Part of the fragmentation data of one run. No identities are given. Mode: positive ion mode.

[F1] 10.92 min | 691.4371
105.0717/8
161.1021/8
179.0687/6
184.0739/6
189.0886/8
205.0870/16
223.0995/7
233.0826/26
234.0877/6
234.1488/8
245.1411/7
251.0924/90
252.0958/16
253.1054/6
263.1430/6
269.1047/18
280.1563/6
290.1425/14
308.1525/10
404.2090/7
459.2760/9
516.3331/31
517.3303/12
518.3445/6
519.2875/14
520.3074/8
571.3974/7
576.3491/16
610.4674/6
628.4525/28
629.4540/18
631.4310/7
632.4380/13
688.4786/96
689.4804/59
691.4418/100

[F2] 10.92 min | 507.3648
304.8121/6
381.8006/14
483.8261/5
485.8066/6
486.8466/9
505.3524/16
507.3644/100

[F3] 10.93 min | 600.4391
151.0786/22
161.0605/61
162.0642/9
179.0718/59
180.0717/11
189.0547/19
197.0802/20
198.0851/10
207.0681/51
225.0779/100
226.0831/19
236.1451/9
263.1340/13
264.1278/18
281.1370/16
282.1417/12
299.1498/22
300.1496/10
301.1588/9
321.1357/9
376.1792/10
377.1917/9
378.1901/18
381.1456/10
411.2772/63
412.2784/27
413.2834/15
433.2579/25
467.3346/10
488.3062/13
490.3156/10
493.2789/25
523.3975/18
524.4064/12
545.3813/26
597.3035/8

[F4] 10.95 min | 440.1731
113.0189/7
165.9763/7
166.9877/9
167.9957/47
169.9908/6
199.9662/80
200.9669/12
201.9663/7
253.9717/5
254.9778/8
437.2332/8
438.2316/8
438.2891/5
438.4703/6
440.1729/100

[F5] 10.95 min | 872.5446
184.0752/24
219.1572/8
267.1812/10
298.1830/9
321.1888/9
326.1783/10
327.1796/10
336.1587/10
344.1873/14
349.1367/9
354.1782/13
372.1811/24
373.1963/9
390.1914/25
391.1966/9
441.9529/8
443.9618/8
445.9494/10
447.2656/6
483.2432/8
536.3835/6
580.3463/6
605.3956/20
623.3749/8
702.4008/8
752.5117/7
761.4271/10
812.5171/9
813.5474/14
814.5449/11
869.4583/8
869.5719/10
872.5444/100

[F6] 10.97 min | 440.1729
99.1343/5
165.9808/6
166.9847/6
167.9943/14
168.9926/5
199.9658/51
200.0859/5
200.9674/13
201.9613/13
253.9803/5
271.9871/6
393.8821/5
421.2589/4
427.3198/5
437.2336/4
440.1749/100

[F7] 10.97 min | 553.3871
137.1281/4
196.1823/3
270.2779/4
282.2798/3
311.2957/4
515.8406/4
536.4750/4
550.4532/4
550.5219/3
550.6210/2
551.3593/11
551.5173/3
551.6235/5
551.8621/3
553.3902/100

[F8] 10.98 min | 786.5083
146.9824/7
163.0757/3
184.0744/20
185.0774/5
240.1435/4
254.1571/10
267.1358/4
272.1600/4
282.1473/5
283.1485/4
291.1746/5
300.1580/18
301.1583/5
318.1698/10
319.1665/5
329.1584/4
346.1658/31
347.1652/5
361.2727/4
364.1745/9
402.2252/4
420.2417/6
554.3545/4
555.3562/5
563.2446/4
614.3615/10
666.4617/5
667.4807/4
704.5812/4
705.5370/5
726.4897/19
727.5086/7
728.4918/4
766.5487/4
784.5833/10
786.5117/100

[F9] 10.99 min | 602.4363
107.0501/4
133.0660/12
151.0777/7
161.0602/6
163.0726/5
179.0721/28
189.0525/6
197.0824/6
207.0666/27
208.0726/4
225.0772/57
226.0833/4
281.1378/10
293.1624/3
321.1304/5
360.1880/3
371.2307/4
376.1763/5
378.1880/11
381.1530/8
382.1491/4
411.2777/11
433.2545/14
434.2626/5
488.2999/8
490.3153/20
491.3233/6
492.3240/3
493.2753/9
494.2877/4
545.3842/22
546.3854/8
600.4247/29
600.4872/4
600.5388/3
602.4417/100

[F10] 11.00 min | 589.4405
150.0296/5
156.0735/7
164.0197/4
250.1781/7
309.3318/4
310.3113/10
464.2957/11
587.4687/4
589.4461/100

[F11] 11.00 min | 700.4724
246.1459/5
256.1358/7
261.1037/5
262.1349/5
265.1102/5
274.1406/12
284.1281/11
292.1467/7
302.1353/12
311.2563/6
320.1528/27
321.1553/6
416.2010/8
528.3286/15
529.3258/5
539.9071/7
588.3542/8
589.3553/10
640.4592/20
641.4539/5
642.4561/5
696.6108/11
697.3154/4
697.3569/10
697.4871/7
697.6201/8
698.4481/6
698.6165/5
700.4775/100

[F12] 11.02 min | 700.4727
142.9405/2
162.1223/3
184.0759/2
228.1411/6
246.1484/6
256.1344/5
257.1348/4
261.1073/2
262.1150/3
265.1080/2
274.1414/3
292.1491/2
302.1409/5
303.1405/4
317.1849/4
320.1526/19
321.1609/3
340.2131/2
349.2226/2
416.2041/5
420.2408/2
421.2368/2
484.3459/2
528.3336/15
529.3245/5
584.3998/2
588.3511/7
589.3525/3
640.4529/13
641.4616/5
642.4614/3
643.4476/2
685.2105/2
696.6095/3
697.6140/3
700.4770/100

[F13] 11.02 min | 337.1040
256.2644/5
277.2614/8
286.8538/9
321.3103/8
334.1784/13
335.1759/11
335.2153/7
335.2641/5
335.3049/10
337.1053/100

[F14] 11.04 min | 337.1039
97.0639/6
126.0965/6
135.1154/6
203.0674/8
293.1673/5
335.1851/12
335.2159/8
335.2925/5
337.1047/100

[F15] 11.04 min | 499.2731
109.0629/9
153.0552/5
181.0483/40
182.0526/6
199.0618/6
199.0910/8
255.1239/14
293.2276/8
360.1548/8
455.3133/5
497.3563/10
497.3987/10
497.4619/5
499.2742/100

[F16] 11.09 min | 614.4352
116.1049/5
130.9874/5
142.0603/5
219.1194/5
297.0777/4
320.2157/5
372.1696/4
390.1849/4
391.1854/4
502.3125/37
503.3184/8
504.3225/4
558.3871/5
611.3199/4
611.4376/4
614.4410/100

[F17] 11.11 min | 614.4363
255.1147/1
309.2959/2
316.1135/1
317.1188/1
334.1318/3
356.0763/2
372.1808/7
390.1886/16
391.1944/9
392.1966/2
446.2475/3
447.2666/2
502.3160/39
503.3168/12
504.3201/2
505.3234/1
507.2816/2
558.3734/3
559.3817/2
575.2650/2
605.2809/1
611.3052/2
614.4402/100

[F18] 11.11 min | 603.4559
123.0811/7
177.0909/7
179.0719/7
290.1647/8
378.1928/8
463.3098/14
490.3145/5
600.4341/6
601.4496/9
601.5590/7
601.9387/6
603.4579/100

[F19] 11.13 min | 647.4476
135.1216/2
187.1643/2
276.2374/2
312.0744/2
333.1677/2
337.1031/4
405.1951/5
406.1954/2
422.2074/2
423.1991/17
507.3451/2
517.3126/3
518.3094/2
535.3252/29
536.3273/15
537.3355/4
538.3329/3
562.3984/2
563.7131/3
628.5997/2
630.6225/3
645.4896/6
647.4527/100

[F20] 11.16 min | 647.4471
131.0917/3
257.2301/2
259.1150/2
294.0681/3
311.0732/5
316.1913/2
332.3204/4
333.2926/2
337.0962/4
405.1915/2
406.1967/2
423.1949/7
424.2053/4
425.2227/2
503.9169/3
517.3174/4
535.3260/23
536.3229/17
537.3394/3
628.5936/3
633.5492/3
645.4874/5
647.4507/100

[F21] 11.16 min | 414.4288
207.1775/7
301.1368/10
414.4305/100

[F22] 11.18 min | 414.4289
135.1165/6
159.1048/7
396.4208/5
412.2890/5
414.4305/100

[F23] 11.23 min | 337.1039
105.0659/6
209.1909/10
293.1661/7
303.3046/10
321.3217/9
335.2282/4
335.3303/78
337.1044/100

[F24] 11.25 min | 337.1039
170.1631/6
209.1983/4
258.0987/8
299.0790/6
335.1793/5
335.2539/5
335.3300/49
337.1053/100

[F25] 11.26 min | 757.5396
104.9905/8
172.9843/8
184.0729/21
325.1879/8
394.3475/10
401.2595/7
469.3260/5
575.5505/5
591.3682/8
612.6674/8
754.6029/7
754.7110/9
755.6657/7
757.5463/100

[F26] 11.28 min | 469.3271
149.0272/6
184.1663/5
235.1460/5
374.2513/6
466.2298/4
467.1074/4
469.3294/100

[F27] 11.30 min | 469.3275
225.1501/4
311.2980/5
467.0974/8
467.3293/6
469.3285/100

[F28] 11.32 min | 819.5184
63.0910/10
121.0599/8
135.1134/8
169.0514/9
184.0733/40
249.1161/8
259.0969/17
261.1020/8
277.1068/16
281.1032/8
283.1176/20
293.1891/8
305.1005/28
306.1056/9
323.1099/50
334.1710/9
361.1848/10
362.1606/12
379.1656/14
443.3176/10
510.3603/10
524.3560/9
647.3801/11
648.3806/10
649.3758/10
708.4023/8
756.5413/8
757.5440/8
759.4979/25
760.5064/12
761.5236/13
814.3981/8
815.5519/17
816.5618/29
817.5632/34
819.5183/100

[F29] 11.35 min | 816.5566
117.0696/9
121.0691/9
131.0873/12
146.9810/17
159.1226/10
184.0739/14
231.1033/9
259.0929/21
277.1059/40
283.1165/13
287.0926/17
293.1733/14
295.1129/11
305.1003/33
306.1051/10
306.1499/9
323.1131/67
324.1173/17
362.1601/13
379.1717/12
433.2462/11
453.2380/12
532.2873/9
644.4063/12
647.3678/20
699.4752/11
705.4477/10
753.5612/13
754.5359/14
756.5316/31
757.5395/17
759.4984/22
760.5084/20
813.5493/24
814.5504/29
816.5609/100

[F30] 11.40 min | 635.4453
96.9956/7
273.2329/6
283.2663/4
409.1878/11
411.1992/9
521.3143/5
522.3080/9
523.3222/24
524.3159/8
602.4971/7
632.4420/5
633.4337/65
635.4495/100

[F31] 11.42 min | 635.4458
313.2655/4
326.2743/3
393.2044/3
409.1826/3
470.3669/5
521.3145/9
522.3237/7
523.3212/15
524.3220/4
633.4389/35
633.5203/8
633.5912/3
635.4504/100

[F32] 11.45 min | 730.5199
145.0634/10
184.0771/10
187.0764/10
189.0940/18
190.0950/11
205.0921/11
207.1022/30
215.0710/9
217.0874/21
233.0831/28
235.0961/19
243.0671/10
251.0933/15
261.0747/19
279.0877/93
280.0919/16
289.1374/13
297.0969/46
317.1753/11
337.1012/11
353.1586/10
510.2429/10
561.3398/51
562.3500/17
616.3940/14
617.3994/16
618.3893/20
621.3599/38
622.3610/15
651.4957/14
673.4647/67
674.4612/24
686.4164/15
727.5432/14
728.5160/32
730.5260/100

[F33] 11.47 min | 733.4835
161.0937/3
189.0894/5
191.0730/2
193.0880/3
195.1044/4
205.0872/4
207.1026/8
215.0731/3
217.0877/3
233.0794/7
235.0972/6
239.0990/3
249.1076/3
251.0933/6
261.0773/10
262.0788/3
279.0874/34
280.0894/10
297.0980/11
353.1588/4
449.2143/6
505.2751/3
506.2708/3
561.3388/12
562.3431/4
617.4039/4
618.4025/6
619.4009/2
621.3663/8
622.3666/6
673.4643/18
674.4712/7
675.4773/3
730.5250/13
731.5278/8
733.4866/100

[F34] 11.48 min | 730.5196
161.0913/12
187.0722/13
193.0888/14
205.0874/15
207.1036/12
217.0875/23
233.0803/45
235.0961/29
239.0902/15
251.0934/45
261.0751/30
269.0945/11
279.0875/77
280.0922/13
297.0980/28
307.1562/10
335.1617/10
347.2151/10
353.1582/22
449.2126/13
505.2751/10
509.2352/15
539.3538/10
561.3430/38
596.4331/12
616.3861/10
617.4055/30
618.4006/10
619.3989/10
621.3629/18
673.4667/56
674.4688/13
675.4689/14
727.4546/11
728.5128/13
730.5216/100

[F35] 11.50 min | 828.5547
105.0031/8
105.0583/7
184.0703/9
254.1591/8
282.1432/9
295.1169/12
302.2190/7
313.1799/8
318.1692/10
328.1618/16
332.1556/10
334.1656/23
335.1687/8
336.1698/7
339.1431/10
346.2005/11
352.1807/9
364.1754/7
374.1651/12
391.2003/12
392.1701/8
448.2359/9
553.3959/14
554.4005/7
559.9041/9
656.4105/9
658.4214/9
716.4387/9
768.5449/32
769.5372/8
770.5606/30
771.5671/7
822.7392/7
825.5665/8
825.7990/8
828.5610/100

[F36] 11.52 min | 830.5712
154.0781/4
161.0906/4
203.0846/6
232.1154/4
249.1076/8
260.1626/6
277.1095/10
288.1567/4
295.1175/17
303.1821/5
306.1763/4
314.1358/4
328.1544/4
332.1499/4
334.1616/20
352.1689/11
356.1346/4
389.1933/6
553.3881/14
573.3239/5
606.2314/4
656.4014/4
658.4343/4
661.3906/4
662.3853/4
712.4672/4
717.4454/5
718.4525/4
768.5346/12
769.5363/9
770.5593/14
771.5451/6
773.5114/4
827.5732/8
828.5606/69
830.5709/100

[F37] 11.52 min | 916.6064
303.1282/5
313.1805/6
321.1326/12
330.1700/10
332.1902/9
342.1573/13
344.1897/7
344.2561/7
360.1812/17
372.1833/6
378.1930/19
379.2002/6
383.1639/5
389.2161/5
390.7661/8
391.2341/8
396.2010/10
400.1992/5
418.1888/8
419.1889/6
420.1984/5
553.3790/9
726.4899/6
744.4634/7
794.5538/5
796.5735/7
797.5683/10
799.5444/8
854.5699/8
856.5874/17
857.5875/10
913.1856/10
913.5444/8
913.6302/9
914.5862/29
916.6120/100

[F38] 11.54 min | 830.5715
184.0751/5
231.0980/5
249.1100/5
258.1553/7
260.1629/7
277.1083/8
284.1695/7
288.1551/6
295.1170/27
302.1689/5
306.1737/21
314.1388/5
316.1563/6
332.1435/7
333.1536/5
334.1633/39
335.1687/11
356.1459/5
374.1606/8
573.3311/5
598.4072/8
656.4093/8
657.4167/9
658.4340/9
659.4269/6
716.4244/14
718.4586/14
768.5408/19
769.5312/14
770.5472/22
771.5568/11
772.5548/6
773.5115/11
774.5189/5
828.5540/89
830.5709/100

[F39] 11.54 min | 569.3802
282.2773/6
311.3111/5
566.5678/7
567.3058/5
569.3840/100

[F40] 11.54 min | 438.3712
182.0978/9
221.1193/5
222.1291/5
223.1383/6
292.2063/10
294.2217/100
295.0549/3
295.2252/28
296.2262/12
355.1469/4
379.3858/4
406.3513/8
407.3478/9
436.2297/3

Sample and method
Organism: Tunicata
Acquired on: Bruker Maxis qTOF
Study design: Extracts of South African tunicates were profiled by LC-MS/MS for molecular networking. The runs are individual collected specimens with no designed comparison.
Preparation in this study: Tunicate extracts analysed on a Bruker Maxis qTOF mass spectrometer.
Run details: material: tunicate extract; setting: South Africa marine collection; method: Bruker Maxis qTOF
Title: South African Tunicate Collection
Tags: Tunicates
Accession: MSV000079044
